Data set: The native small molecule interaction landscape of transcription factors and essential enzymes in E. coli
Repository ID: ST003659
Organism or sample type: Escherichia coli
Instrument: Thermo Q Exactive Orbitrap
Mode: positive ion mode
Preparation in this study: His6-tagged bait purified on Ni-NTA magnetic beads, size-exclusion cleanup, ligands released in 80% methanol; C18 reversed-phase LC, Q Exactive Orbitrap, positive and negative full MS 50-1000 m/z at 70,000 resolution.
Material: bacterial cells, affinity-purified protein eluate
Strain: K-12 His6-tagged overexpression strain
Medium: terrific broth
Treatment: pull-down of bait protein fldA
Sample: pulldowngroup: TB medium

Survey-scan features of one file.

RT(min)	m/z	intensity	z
7.52	265.362	1.1e5	-
7.54	488.313	9.4e5	-
7.54	513.428	7.7e5	-
7.54	583.410	6.4e5	1
7.54	450.300	1.8e5	-
7.54	541.439	1.4e5	-
7.54	466.295	9.7e4	-
7.56	529.439	5.4e7	1
7.56	545.434	1.4e7	1
7.56	561.428	8.4e6	1
7.56	497.434	2.7e6	1
7.56	371.326	4.7e5	-
7.56	567.412	4.1e5	-
7.56	118.259	1.4e5	-
7.56	118.020	1.1e5	-
7.56	424.265	9.2e4	-
7.58	488.441	4.1e5	-
7.58	235.139	4.0e5	-
7.58	118.225	1.2e5	-
7.58	425.376	8.9e4	-
7.60	516.331	1.5e6	-
7.60	203.247	2.9e5	-
7.60	203.243	1.4e5	-
7.62	689.533	5.0e5	-
7.62	555.412	3.3e5	-
7.64	559.449	3.9e6	1
7.64	733.559	5.7e5	-
7.64	546.454	1.3e5	-
7.64	258.216	1.1e5	-
7.64	293.243	1.1e5	-
7.66	543.454	1.2e7	1
7.66	575.444	3.1e6	1
7.66	292.180	1.1e5	-
7.66	877.817	7.6e4	-
7.68	597.425	3.8e5	-
7.72	545.461	3.4e5	-
7.72	244.290	2.0e5	-
7.72	232.087	1.7e5	-
7.72	369.150	1.1e5	-
7.74	541.460	3.6e6	1
7.74	557.454	8.5e5	-
7.74	573.450	7.5e5	-
7.74	118.087	5.6e5	-
7.76	257.219	3.4e6	1
7.78	118.090	5.6e5	-
7.78	235.334	4.7e5	-
7.78	238.246	3.0e5	-
7.78	164.143	1.5e5	-
7.80	677.537	1.3e6	1
7.80	693.532	9.3e5	-
7.80	709.526	9.2e5	1
7.80	118.158	6.8e5	-
7.80	235.336	3.6e5	-
7.80	283.174	2.7e5	-
7.80	576.416	1.9e5	-
7.80	120.133	1.0e5	-
7.80	120.132	1.0e5	-
7.82	585.486	2.7e6	-
7.82	601.481	9.5e5	-
7.82	617.475	7.8e5	-
7.82	390.286	1.6e5	-
7.82	141.102	1.2e5	-
7.82	1067.409	8.1e4	-
7.84	242.283	1.0e7	1
7.86	141.107	1.4e5	-
7.88	629.512	1.1e6	-
7.88	661.502	5.0e5	-
7.90	240.221	1.2e5	-
7.92	673.538	5.7e5	-
7.92	516.316	3.2e5	-
7.92	121.130	1.4e5	-
7.94	238.245	2.8e5	-
7.94	118.020	1.5e5	-
7.94	405.277	1.4e5	-
7.96	118.088	9.3e5	-
7.96	279.264	4.0e5	-
7.96	292.274	2.2e5	-
7.96	353.207	1.8e5	-
8.00	118.090	4.3e5	-
8.00	518.311	1.1e5	-
8.16	297.217	1.8e5	-
8.16	118.154	1.6e5	-
8.16	329.246	1.0e5	-
8.18	118.088	8.8e5	-
8.18	118.092	1.3e5	-
8.18	292.180	1.2e5	-
8.20	319.167	1.5e5	-
8.20	105.138	1.3e5	-
8.22	118.259	1.7e5	-
8.22	450.319	1.3e5	-
8.24	118.156	9.5e5	-
8.24	141.102	1.8e5	-
8.24	199.216	1.4e5	-
8.24	1377.017	1.1e5	-
8.28	500.370	4.8e5	-
8.28	497.434	1.6e5	-
8.30	625.553	1.8e5	-
8.30	121.130	1.1e5	-
8.32	704.529	6.9e5	1
8.32	748.555	4.8e5	-
8.32	660.503	4.4e5	-
8.34	242.284	5.0e7	1
8.34	487.392	3.6e5	-
8.34	616.477	2.4e5	-
8.34	425.376	1.5e5	-
8.36	142.159	2.7e5	-
8.36	319.191	2.1e5	-
8.36	128.143	1.3e5	-
8.38	1236.808	1.5e6	1
8.38	1264.840	1.5e6	-
8.38	1280.833	9.5e5	1
8.38	1309.889	8.8e5	1
8.38	1308.866	8.7e5	-
8.38	1324.859	5.3e5	1
8.38	1352.892	5.1e5	-
8.38	1397.947	4.7e5	1
8.38	1368.885	4.1e5	-
8.38	1441.967	2.4e5	-
8.38	518.406	1.9e5	-
8.40	1000.682	9.2e6	1
8.40	1044.709	9.1e6	1
8.40	956.656	9.0e6	1
8.40	912.630	6.8e6	1
8.40	1088.735	6.6e6	1
8.40	1132.761	5.0e6	1
8.40	1060.703	4.4e6	1
8.40	1016.677	4.2e6	1
8.40	972.651	4.0e6	1
8.40	1104.729	3.9e6	1
8.40	868.604	3.9e6	1
8.40	1176.787	3.8e6	-
8.40	928.625	2.9e6	1
8.40	1148.755	2.7e6	1
8.40	1220.813	2.2e6	-
8.40	1192.782	1.9e6	1
8.40	884.598	1.5e6	1
8.40	824.578	1.5e6	1
8.40	1178.822	1.1e6	1
8.40	1266.874	9.5e5	1
8.40	1353.917	6.5e5	1
8.40	840.573	4.7e5	-
8.40	232.087	2.2e5	-
8.40	390.285	1.4e5	-
8.42	1221.843	1.0e6	1
8.42	1134.795	7.3e5	1
8.44	1206.798	2.9e5	-
8.46	1014.697	1.1e6	1
8.46	970.673	9.3e5	1
8.46	894.648	7.1e5	-
8.46	1058.724	6.9e5	1
8.46	1074.719	6.8e5	1
8.46	926.646	6.3e5	1
8.46	1102.750	5.4e5	-
8.46	1146.777	4.9e5	-
8.46	1162.771	4.6e5	1
8.46	1190.801	4.3e5	-
8.46	910.644	4.1e5	-
8.46	986.667	4.0e5	1
8.46	882.619	3.8e5	-
8.46	1279.883	3.5e5	-
8.46	942.640	3.3e5	-
8.46	1192.837	3.0e5	-
8.46	1250.822	2.3e5	-
8.48	806.597	3.2e6	1
8.48	822.591	1.9e6	1
8.48	850.623	1.7e6	1
8.48	866.618	8.9e5	1
8.48	1030.692	7.0e5	1
8.48	1118.746	5.0e5	1
8.50	762.571	4.9e6	1
8.50	778.565	3.0e6	1
8.50	655.380	2.5e5	-
8.52	718.545	6.1e6	1
8.52	734.539	3.8e6	1
8.52	235.332	1.2e6	-
8.52	704.529	6.6e5	-
8.52	639.406	4.4e5	-
8.52	118.091	2.5e5	-
8.54	674.519	6.3e6	1
8.54	690.513	3.8e6	1
8.54	118.087	9.6e5	-
8.54	660.503	6.0e5	1
8.56	630.493	5.3e6	1
8.56	646.487	3.0e6	1
8.56	602.461	2.0e6	1
8.56	118.156	1.7e6	-
8.56	235.139	8.0e5	-
8.56	616.477	5.7e5	-
8.56	595.380	3.6e5	-
8.58	586.466	1.8e6	1
8.58	558.436	9.8e5	-
8.58	238.245	9.8e5	-
8.58	567.329	6.4e5	-
8.58	611.355	5.7e5	-
8.58	523.302	4.6e5	-
8.58	450.320	3.8e5	-
8.59	118.088	1.8e6	-
8.59	317.210	8.0e5	-
8.59	118.152	3.0e5	-
8.59	121.130	2.7e5	-
8.65	301.214	8.0e5	-
8.65	333.204	4.7e5	-
8.65	307.258	2.4e5	-
8.67	836.607	1.9e5	-
8.69	285.289	7.7e5	-
8.69	732.560	6.1e5	-
8.69	223.254	6.0e5	-
8.69	688.534	4.5e5	1
8.69	748.554	3.7e5	-
8.69	118.095	3.0e5	-
8.69	532.421	2.6e5	-
8.71	644.508	3.7e5	-
8.71	121.130	2.3e5	-
8.71	164.143	2.1e5	-
8.73	235.335	1.3e6	-
8.73	298.346	4.1e5	-
8.73	792.581	2.5e5	-
8.77	283.173	4.4e5	-
8.77	819.656	3.5e5	-
8.77	234.853	2.6e5	-
8.77	222.148	2.5e5	-
8.77	1377.091	2.3e5	-
8.79	835.651	4.4e5	-
8.81	156.078	2.3e6	-
8.81	117.986	2.7e5	-
8.81	172.133	2.2e5	-
8.83	955.730	2.2e6	1
8.87	738.424	1.4e7	1
8.87	754.419	1.4e7	1
8.87	118.155	9.6e5	-
8.87	240.222	1.9e5	-
8.89	118.088	2.0e6	-
8.89	166.086	3.7e5	-
8.89	421.272	2.6e5	-
8.96	121.130	3.3e5	-
8.96	487.392	2.3e5	-
8.98	970.750	1.1e6	-
8.98	155.154	2.4e5	-
9.00	173.165	2.6e5	-
9.00	821.635	2.4e5	-
9.04	487.405	3.1e5	-
9.06	805.640	2.3e5	-
9.08	156.078	2.0e6	-
9.08	140.104	1.6e6	-
9.08	983.761	1.0e6	-
9.08	321.183	3.3e5	-
9.08	502.413	2.5e5	-
9.10	235.335	1.3e6	-
9.10	118.225	3.0e5	-
9.12	118.156	1.9e6	-
9.12	118.091	7.4e5	-
9.14	235.140	1.3e6	-
9.14	222.148	3.0e5	-
9.14	307.258	2.5e5	-
9.16	118.153	3.8e5	-
9.17	121.130	2.5e5	-
9.17	118.163	2.0e5	-
9.19	471.397	2.9e5	-
9.23	118.088	1.8e6	-
9.23	118.020	2.8e5	-
9.27	278.251	2.4e5	-
9.29	307.258	3.0e5	-
9.29	118.092	2.6e5	-
9.31	544.458	2.0e5	-
9.33	156.078	1.7e6	-
9.33	835.651	1.4e5	-
9.35	222.148	2.1e5	-
9.37	118.158	1.2e6	-
9.37	249.253	3.0e5	-
9.37	560.452	2.3e5	-
9.41	118.094	3.2e5	-
9.48	208.132	1.9e5	-
9.50	518.311	2.0e5	-
9.50	504.391	1.3e5	-
9.54	181.105	2.2e5	-
9.58	150.127	9.2e5	-
9.58	118.095	3.3e5	-
9.58	172.133	2.6e5	-
9.58	282.238	2.0e5	-
9.64	518.406	2.4e5	-
9.70	118.092	3.3e5	-
9.70	425.376	1.4e5	-
9.72	118.153	2.8e5	-
9.73	156.078	1.3e6	-
9.75	313.320	1.3e6	1
9.89	140.104	2.7e6	-
9.91	118.089	1.3e6	-
